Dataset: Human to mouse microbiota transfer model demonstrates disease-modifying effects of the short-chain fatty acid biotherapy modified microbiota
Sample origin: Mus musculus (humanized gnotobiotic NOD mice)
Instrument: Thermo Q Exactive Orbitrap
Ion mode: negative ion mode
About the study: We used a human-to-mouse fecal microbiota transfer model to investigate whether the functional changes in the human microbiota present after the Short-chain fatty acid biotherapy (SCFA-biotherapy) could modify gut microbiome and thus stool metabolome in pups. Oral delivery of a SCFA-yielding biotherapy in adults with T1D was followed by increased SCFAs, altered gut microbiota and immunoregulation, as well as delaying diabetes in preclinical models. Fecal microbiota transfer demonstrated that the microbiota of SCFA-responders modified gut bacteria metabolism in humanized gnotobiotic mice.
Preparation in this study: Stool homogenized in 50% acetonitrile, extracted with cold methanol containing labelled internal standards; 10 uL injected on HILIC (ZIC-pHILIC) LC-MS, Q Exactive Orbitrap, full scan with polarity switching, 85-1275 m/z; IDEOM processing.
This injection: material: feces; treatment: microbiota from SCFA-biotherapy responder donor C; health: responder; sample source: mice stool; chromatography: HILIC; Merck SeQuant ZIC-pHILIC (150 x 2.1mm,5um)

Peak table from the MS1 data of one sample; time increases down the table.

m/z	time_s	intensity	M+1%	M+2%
167.0016	636	6.7e5	-	-
306.1193	636	6.0e5	-	-
206.9497	636	5.8e5	-	-
243.0173	636	5.4e5	-	-
224.0544	636	5.0e5	-	-
399.0817	636	4.9e5	-	-
229.1078	636	4.7e5	-	-
273.1102	636	3.7e5	-	-
172.0250	636	2.8e5	-	-
199.0720	636	2.6e5	-	-
180.0524	637	1.9e6	-	-
243.1233	637	1.8e6	-	-
162.0769	637	1.4e6	-	-
262.0359	637	4.1e5	-	-
336.1560	637	3.4e5	-	-
219.1752	637	3.2e5	-	-
217.0822	637	2.9e5	-	-
171.1023	638	6.8e5	-	-
301.1043	638	6.6e5	-	-
357.1412	638	4.3e5	-	-
397.1611	638	4.0e5	-	-
299.1506	638	2.9e5	-	-
383.1444	638	2.5e5	-	-
164.0645	639	2.6e6	-	-
237.0977	639	1.4e6	-	-
157.1231	639	2.7e5	-	-
277.0925	640	3.0e6	-	-
325.1139	640	2.9e6	-	-
149.0452	640	2.2e6	-	-
297.0356	640	1.0e6	-	-
189.0876	640	6.9e5	-	-
103.0398	640	4.8e5	-	-
360.1408	640	3.9e5	-	-
208.0282	640	3.5e5	-	-
238.0717	640	1.2e6	-	-
339.0716	640	1.1e6	-	-
142.0506	640	8.3e5	-	-
140.9779	640	6.3e5	-	-
333.0285	640	5.2e5	-	-
221.0121	640	5.0e5	-	-
268.0594	640	3.6e5	-	-
157.0615	641	1.0e6	-	-
303.0716	641	1.0e6	-	-
209.1026	641	5.8e5	-	-
181.0868	641	5.7e5	-	-
119.0499	641	4.8e5	-	-
341.1463	642	3.0e6	22	-
180.9810	642	2.4e6	-	-
409.1242	642	1.2e6	-	-
331.1173	642	1.2e6	-	-
293.1138	642	9.1e5	-	-
114.0557	643	1.4e6	-	-
595.1281	643	9.1e5	-	-
327.1188	643	7.8e5	-	-
326.1176	643	6.6e5	-	-
156.9429	643	4.9e5	-	-
438.1032	644	1.3e6	-	-
134.0607	644	1.1e6	-	-
142.5426	644	1.0e6	-	-
368.0977	644	8.8e5	-	-
214.0822	644	6.0e5	-	-
215.0824	645	1.4e6	-	-
165.0656	645	5.8e5	-	-
185.0565	645	5.5e5	-	-
206.1025	646	2.3e6	-	-
227.0042	646	1.9e6	-	-
248.1221	646	7.9e5	-	-
194.0563	646	7.8e5	-	-
125.8996	646	7.8e5	-	-
258.0614	646	7.4e5	-	-
227.0461	647	2.5e6	-	-
244.0189	647	1.2e6	-	-
250.0094	647	9.1e5	-	-
398.0541	647	8.7e5	-	-
298.1039	647	8.4e5	-	-
145.0502	647	8.3e5	-	-
106.9804	647	5.7e5	-	-
274.0929	648	2.0e6	-	-
271.0962	648	1.7e6	-	-
249.0045	648	1.4e6	-	-
456.0574	648	1.0e6	-	-
92.0657	648	6.7e5	-	-
147.0316	649	3.0e6	-	-
169.0503	649	1.1e6	-	-
475.1289	649	1.1e6	-	-
290.0020	649	1.0e6	-	-
224.0924	649	8.3e5	-	-
263.0776	649	7.0e5	-	-
128.0714	649	6.9e5	-	-
496.1074	649	2.5e6	31	-
282.0284	649	2.2e6	-	-
123.9018	649	1.3e6	-	-
642.1310	649	1.1e6	-	-
297.0610	649	9.7e5	-	-
451.2188	649	9.7e5	-	-
118.0293	649	8.6e5	-	-
225.0767	649	8.2e5	-	-
248.0773	649	7.7e5	-	-
457.0616	650	1.7e6	-	-
226.9924	650	1.2e6	-	-
153.0288	650	1.0e6	-	-
144.0450	650	9.4e5	-	-
93.0449	650	6.6e5	-	-
119.0499	650	5.9e5	-	-
433.0875	651	1.3e6	-	-
318.0822	651	9.7e5	-	-
389.1552	651	9.2e5	-	-
288.1087	652	1.2e6	-	-
535.1530	652	1.0e6	-	-
214.0819	652	7.0e5	-	-
270.0714	653	1.5e6	-	-
262.0029	653	7.2e5	-	-
152.5328	654	2.0e6	-	-
227.0645	654	1.3e6	-	-
135.0660	654	7.4e5	-	-
250.0379	654	6.0e5	-	-
171.1023	654	5.7e5	-	-
329.0473	655	2.0e6	-	-
305.1250	655	1.8e6	-	-
192.0051	655	1.1e6	-	-
130.0505	655	7.2e5	-	-
246.0521	655	6.4e5	-	-
115.0034	655	6.0e5	-	-
299.0743	655	4.0e5	-	-
272.1252	656	1.3e6	-	-
276.0974	656	1.1e6	-	-
264.0736	656	9.8e5	-	-
227.2013	656	5.0e5	-	-
123.0556	656	5.0e5	-	-
146.0456	657	1.7e6	-	-
350.0711	657	1.0e6	-	-
288.0710	657	7.2e5	-	-
273.1332	657	4.7e5	-	-
299.1361	658	2.5e6	-	-
256.0937	658	8.1e5	-	-
315.0866	658	4.8e5	-	-
351.1546	658	4.6e5	-	-
242.1117	659	1.3e6	-	-
307.1042	659	1.1e6	-	-
563.1384	659	5.4e5	-	-
150.0419	659	4.6e5	-	-
216.0874	659	1.0e6	-	-
196.0612	659	8.8e5	-	-
365.0987	659	8.8e5	-	-
397.1604	659	8.5e5	-	-
295.1292	659	3.9e5	-	-
202.0357	659	3.5e5	-	-
338.0876	659	2.8e5	-	-
323.0767	660	9.0e5	-	-
283.0931	660	5.3e5	-	-
236.0547	660	4.5e5	-	-
142.0507	660	4.1e5	-	-
174.0406	660	3.2e5	-	-
213.0515	660	3.2e5	-	-
321.1180	660	2.7e5	-	-
126.0559	660	2.7e5	-	-
131.0904	661	5.7e5	-	-
144.0300	661	4.4e5	-	-
212.0926	661	3.7e5	-	-
139.0511	661	2.5e5	-	-
176.0561	662	1.8e6	-	-
175.0245	662	8.5e5	-	-
120.0502	662	6.9e5	-	-
201.0400	662	6.9e5	-	-
181.0868	662	6.7e5	-	-
155.0349	662	5.6e5	-	-
310.0174	662	4.3e5	-	-
373.1739	662	3.3e5	-	-
739.4942	662	2.6e5	-	-
180.0663	662	2.6e5	-	-
327.1558	662	2.4e5	-	-
137.1043	663	2.1e6	-	-
276.0733	663	1.5e6	21	-
182.0126	663	3.7e5	-	-
251.0225	663	3.2e5	-	-
225.0381	663	2.7e5	-	-
282.0972	663	2.4e5	-	-
154.0509	664	1.1e6	-	-
261.1340	664	5.1e5	-	-
247.0825	664	4.8e5	-	-
241.0825	664	4.2e5	-	-
250.0716	664	3.9e5	-	-
191.0196	664	3.8e5	-	-
140.0493	664	3.6e5	-	-
141.0191	664	3.1e5	-	-
431.1179	664	2.6e5	-	-
203.0558	665	2.5e6	10	-
283.1298	665	7.8e5	-	-
254.1030	665	7.7e5	-	-
174.0770	665	6.2e5	-	-
138.0194	665	5.9e5	-	-
301.1399	665	5.4e5	-	-
189.0408	665	4.7e5	-	-
224.0585	665	4.4e5	-	-
221.0520	665	3.6e5	-	-
193.0503	665	3.6e5	-	-
198.0398	665	3.1e5	-	-
316.1512	665	2.8e5	-	-
216.0595	665	2.5e5	-	-
117.0556	665	2.5e5	-	-
360.1412	666	1.1e6	-	-
211.0721	666	7.3e5	-	-
234.0517	666	4.5e5	-	-
189.0767	666	4.4e5	-	-
346.1132	666	3.2e5	-	-
230.1029	666	3.1e5	-	-
187.0609	667	1.7e6	12	-
185.0565	667	8.5e5	-	-
256.0822	667	8.1e5	-	-
277.1287	667	5.9e5	-	-
252.0873	667	5.4e5	-	-
298.0556	667	3.9e5	-	-
326.0872	667	2.7e5	-	-
305.1604	667	2.7e5	-	-
204.0299	668	2.9e6	-	-
323.1225	668	5.8e5	-	-
225.1606	668	5.6e5	-	-
285.0609	668	5.2e5	-	-
199.0717	668	3.9e5	-	-
362.1825	668	3.2e5	-	-
369.1412	668	2.5e5	-	-
332.0769	669	1.3e6	21	-
160.0806	669	8.8e5	-	-
230.0758	669	7.4e5	-	-
181.0594	669	6.5e5	-	-
243.0607	669	4.0e5	-	-
347.1133	669	8.1e5	-	-
304.1035	669	7.1e5	-	-
171.0773	669	2.9e5	-	-
137.0354	670	1.9e6	-	-
218.0665	670	1.4e6	-	-
455.0958	670	3.5e5	-	-
263.0770	671	5.7e5	-	-
204.0509	671	5.6e5	-	-
172.0249	671	3.6e5	-	-
250.0934	671	2.5e5	-	-
175.0609	672	1.9e6	-	-
189.0334	672	1.7e6	9	-
260.0767	672	1.3e6	-	-
178.0730	672	1.0e6	-	-
246.0613	672	4.9e5	-	-
259.0709	672	4.1e5	-	-
136.0401	672	3.6e5	-	-
368.0979	672	2.5e5	-	-
94.9804	673	1.7e6	-	-
116.0715	673	1.2e6	-	-
197.0123	673	9.6e5	-	-
371.2179	673	6.1e5	-	-
184.0249	673	4.2e5	-	-
284.0448	674	1.2e6	-	-
264.1088	674	6.4e5	-	-
117.0191	674	5.9e5	-	-
93.0450	674	5.4e5	-	-
291.0718	674	4.6e5	-	-
152.0354	674	3.9e5	-	-
306.0194	674	3.8e5	-	-
397.1855	674	3.6e5	-	-
152.0022	674	3.5e5	-	-
273.0613	675	1.4e6	-	-
122.9754	675	1.4e6	-	-
281.1138	675	9.6e5	-	-
266.0267	675	8.4e5	-	-
167.0017	675	4.8e5	-	-
199.0610	675	3.4e5	-	-
179.0437	675	2.5e5	-	-
225.0763	675	2.5e5	-	-
236.1139	676	6.0e5	-	-
319.0817	676	5.9e5	-	-
330.1184	676	2.4e5	-	-
319.0601	677	9.4e5	-	-
186.0883	677	2.7e5	-	-
197.0453	678	2.2e6	14	-
245.0663	678	9.8e5	-	-
176.0020	678	6.0e5	-	-
181.0174	678	5.9e5	-	-
348.1189	678	4.8e5	-	-
273.0804	678	3.4e5	-	-
355.1499	678	3.2e5	-	-
239.0563	678	3.0e5	-	-
330.1667	678	2.8e5	-	-
220.0197	679	4.2e5	-	-
242.0278	679	3.5e5	-	-
115.0398	679	3.5e5	-	-
355.1009	679	3.3e5	-	-
180.0276	679	1.1e6	-	-
188.0562	679	7.3e5	-	-
118.9418	679	5.7e5	-	-
196.0282	679	3.5e5	-	-
385.0809	679	3.5e5	-	-
232.0823	680	1.9e6	13	-
205.0349	680	1.1e6	-	-
157.0504	680	7.6e5	-	-
320.0985	680	5.7e5	-	-
421.1349	680	5.0e5	-	-
189.0878	680	4.6e5	-	-
171.0661	680	4.5e5	-	-
245.1024	680	3.9e5	-	-
294.0597	680	3.2e5	-	-
333.1298	680	2.5e5	-	-
261.0398	680	2.5e5	-	-
177.0283	681	3.2e5	-	-
339.0712	681	2.7e5	-	-
277.2168	681	2.4e5	-	-
193.0174	682	8.0e5	-	-
156.0776	682	2.8e5	-	-
269.1139	683	5.6e5	-	-
154.0572	683	5.3e5	-	-
181.0504	684	1.2e6	-	-
270.1095	684	3.8e5	-	-
314.0870	684	3.7e5	-	-
342.1177	684	3.0e5	-	-
201.0513	684	3.0e5	-	-
284.1253	684	2.5e5	-	-
171.0523	685	5.2e5	-	-
219.0872	685	4.2e5	-	-
373.1722	685	3.3e5	-	-
111.0198	685	2.8e5	-	-
300.1204	686	1.4e6	-	-
322.1015	686	3.2e5	-	-
239.0922	687	2.8e6	-	-
292.1047	687	1.8e6	13	-
257.0661	687	1.0e6	-	-
282.0287	687	8.6e5	-	-
389.1729	687	5.3e5	-	-
288.1274	687	3.8e5	-	-
357.1418	687	3.7e5	-	-
172.0977	688	2.0e6	-	-
193.0345	688	2.9e5	-	-
236.0232	688	2.8e5	-	-
185.0929	689	4.6e5	-	-
224.0233	689	3.8e5	-	-
217.0286	689	2.8e5	-	-
292.0495	689	9.6e5	-	-
309.1067	689	4.6e5	-	-
240.0973	689	4.2e5	-	-
349.1141	690	2.9e5	-	-
287.1245	691	2.5e6	-	-
327.0716	691	1.4e6	-	-
143.0586	691	6.6e5	-	-
267.0477	691	5.8e5	-	-
325.1524	691	3.5e5	-	-
223.0820	692	5.7e5	-	-
275.0887	692	4.5e5	-	-
239.0673	692	4.1e5	-	-
169.0177	692	3.5e5	-	-
265.0566	692	3.4e5	-	-
187.0246	692	3.1e5	-	-
514.3238	693	2.0e6	31	-
186.0767	693	7.5e5	-	-
313.1046	693	7.0e5	-	-
258.1093	693	6.4e5	-	-
740.4927	693	4.5e5	-	-
209.0123	693	4.3e5	-	-
238.0952	693	4.3e5	-	-
150.0419	693	2.9e5	-	-
219.0768	693	2.6e5	-	-
365.1442	694	4.8e5	-	-
223.0457	694	2.7e5	-	-
143.0348	695	4.6e5	-	-
321.0789	695	4.1e5	-	-
411.2026	695	4.0e5	-	-
184.0977	695	3.4e5	-	-
293.1130	695	3.0e5	-	-
259.1297	696	2.4e6	15	-
283.0782	696	2.1e6	-	-
225.0644	696	9.4e5	-	-
346.0804	696	3.3e5	-	-
170.0570	696	3.3e5	-	-
202.1195	696	2.8e5	-	-
87.0086	696	2.7e5	-	-
290.0540	696	2.6e5	-	-
216.1132	697	2.2e6	-	-
121.0292	697	4.5e5	-	-
276.0487	697	4.4e5	-	-
228.0510	697	3.6e5	-	-
403.1023	697	2.9e5	-	-
253.0352	698	1.8e6	16	-
285.0940	698	8.3e5	-	-
256.1664	698	7.2e5	-	-
345.0977	698	4.2e5	-	-
293.0725	698	3.5e5	-	-
129.0191	699	9.3e5	-	-
194.0747	699	7.7e5	-	-
249.1088	699	3.3e5	-	-
222.0701	699	2.7e5	-	-
247.0454	699	2.5e5	-	-
329.1024	700	2.4e6	19	-
128.0349	700	2.4e6	8	-
198.0882	700	5.8e5	-	-
164.0351	700	2.8e5	-	-
384.1878	700	2.6e5	-	-
147.0297	700	1.5e6	-	-
101.0241	700	6.8e5	-	-
100.0402	700	3.0e5	-	-
254.1146	700	2.6e5	-	-
288.0707	701	1.2e6	-	-
187.1086	701	9.0e5	-	-
153.5408	701	6.9e5	-	-
173.0452	701	3.0e5	-	-
244.0818	702	1.0e6	-	-
